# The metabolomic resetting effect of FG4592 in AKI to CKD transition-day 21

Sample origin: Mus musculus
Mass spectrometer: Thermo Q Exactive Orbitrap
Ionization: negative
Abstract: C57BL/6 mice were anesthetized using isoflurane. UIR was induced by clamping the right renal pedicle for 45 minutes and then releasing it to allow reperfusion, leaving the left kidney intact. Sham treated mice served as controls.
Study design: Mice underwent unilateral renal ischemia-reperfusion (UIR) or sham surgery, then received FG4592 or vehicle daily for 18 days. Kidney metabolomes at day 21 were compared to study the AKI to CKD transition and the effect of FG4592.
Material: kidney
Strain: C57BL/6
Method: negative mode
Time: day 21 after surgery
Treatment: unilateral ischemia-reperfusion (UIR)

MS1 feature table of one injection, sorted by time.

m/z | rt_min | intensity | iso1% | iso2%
383.212 | 10.80 | 2.4e5 | 16 | -
221.081 | 10.80 | 7.1e4 | - | -
169.015 | 10.80 | 3.9e4 | - | -
125.899 | 10.80 | 3.8e4 | - | -
142.923 | 10.81 | 1.7e5 | - | -
129.974 | 10.81 | 7.0e4 | - | -
281.117 | 10.81 | 3.5e4 | - | -
619.262 | 10.82 | 3.6e4 | - | -
241.144 | 10.82 | 3.4e4 | - | -
180.972 | 10.82 | 3.4e4 | - | -
154.013 | 10.82 | 3.4e4 | - | -
115.919 | 10.83 | 3.5e5 | - | -
146.965 | 10.83 | 3.4e5 | - | -
135.893 | 10.84 | 4.8e5 | - | -
122.023 | 10.84 | 4.7e5 | - | -
124.039 | 10.84 | 3.4e5 | - | -
421.188 | 10.84 | 3.9e4 | - | -
105.018 | 10.85 | 1.3e5 | - | -
156.029 | 10.85 | 3.9e4 | - | -
329.115 | 10.86 | 8.3e4 | - | -
125.899 | 10.86 | 3.9e4 | - | -
135.970 | 10.87 | 3.7e5 | - | -
365.201 | 10.87 | 5.9e4 | - | -
354.204 | 10.87 | 3.3e4 | - | -
221.085 | 10.88 | 2.7e5 | 10 | -
414.214 | 10.88 | 4.9e4 | - | -
142.923 | 10.89 | 1.8e5 | - | -
271.109 | 10.89 | 1.3e5 | - | -
397.227 | 10.89 | 5.6e4 | - | -
309.171 | 10.89 | 3.8e4 | - | -
135.970 | 10.90 | 3.7e5 | - | -
176.034 | 10.90 | 3.3e4 | - | -
135.894 | 10.90 | 5.1e5 | - | -
137.023 | 10.90 | 3.2e5 | - | -
125.899 | 10.90 | 4.2e4 | - | -
150.000 | 10.90 | 3.8e4 | - | -
122.023 | 10.91 | 4.4e5 | - | -
134.035 | 10.91 | 4.2e4 | - | -
185.118 | 10.92 | 3.8e4 | - | -
87.007 | 10.93 | 4.2e5 | - | -
135.970 | 10.93 | 4.1e5 | - | -
115.919 | 10.93 | 3.6e5 | - | -
121.028 | 10.93 | 3.5e5 | - | -
117.927 | 10.93 | 2.9e5 | - | -
251.096 | 10.93 | 8.2e4 | - | -
350.201 | 10.94 | 5.7e4 | - | -
215.032 | 10.94 | 6.9e4 | - | -
138.027 | 10.94 | 3.7e4 | - | -
136.998 | 10.95 | 3.9e5 | - | -
124.039 | 10.95 | 3.6e5 | - | -
129.054 | 10.95 | 2.0e5 | - | -
329.115 | 10.95 | 1.3e5 | - | -
335.060 | 10.95 | 5.2e4 | - | -
125.899 | 10.95 | 4.1e4 | - | -
142.050 | 10.96 | 4.1e5 | - | -
350.041 | 10.96 | 1.9e5 | 19 | -
233.085 | 10.96 | 1.8e5 | 13 | -
408.243 | 10.96 | 1.3e5 | 21 | -
362.201 | 10.96 | 7.0e4 | - | -
178.025 | 10.96 | 3.7e4 | - | -
115.058 | 10.96 | 3.5e4 | - | -
377.086 | 10.96 | 3.4e4 | - | -
122.023 | 10.97 | 4.7e5 | - | -
353.234 | 10.97 | 3.3e5 | 28 | -
323.022 | 10.97 | 2.8e5 | 20 | 40
272.884 | 10.97 | 2.7e5 | - | -
274.094 | 10.97 | 2.4e5 | - | -
169.833 | 10.97 | 1.8e5 | - | -
208.934 | 10.97 | 1.5e5 | - | -
196.902 | 10.97 | 1.1e5 | - | -
171.831 | 10.97 | 8.9e4 | - | -
416.230 | 10.97 | 7.9e4 | - | -
213.149 | 10.97 | 7.8e4 | - | -
153.867 | 10.97 | 7.4e4 | - | -
134.864 | 10.97 | 6.4e4 | - | -
213.879 | 10.97 | 5.9e4 | - | -
616.236 | 10.97 | 5.3e4 | 75 | -
389.211 | 10.97 | 5.2e4 | - | -
473.039 | 10.97 | 5.1e4 | - | -
272.187 | 10.97 | 5.0e4 | - | -
400.999 | 10.97 | 4.6e4 | - | -
210.066 | 10.97 | 4.6e4 | - | -
334.051 | 10.97 | 3.8e4 | - | -
447.137 | 10.97 | 3.8e4 | - | -
197.807 | 10.97 | 3.7e4 | - | -
271.228 | 10.97 | 3.5e4 | - | -
209.066 | 10.99 | 6.3e5 | - | -
353.201 | 10.99 | 6.0e5 | 13 | 5
195.905 | 10.99 | 5.2e5 | - | -
124.039 | 10.99 | 3.6e5 | - | -
621.251 | 10.99 | 2.1e5 | 63 | -
167.836 | 10.99 | 1.4e5 | - | -
216.853 | 10.99 | 1.3e5 | - | -
377.234 | 10.99 | 6.9e4 | - | -
210.931 | 10.99 | 5.4e4 | - | -
598.770 | 10.99 | 3.7e4 | - | -
253.074 | 10.99 | 3.4e4 | - | -
134.046 | 10.99 | 7.0e5 | - | -
442.228 | 10.99 | 9.8e4 | - | -
337.090 | 10.99 | 7.0e4 | - | -
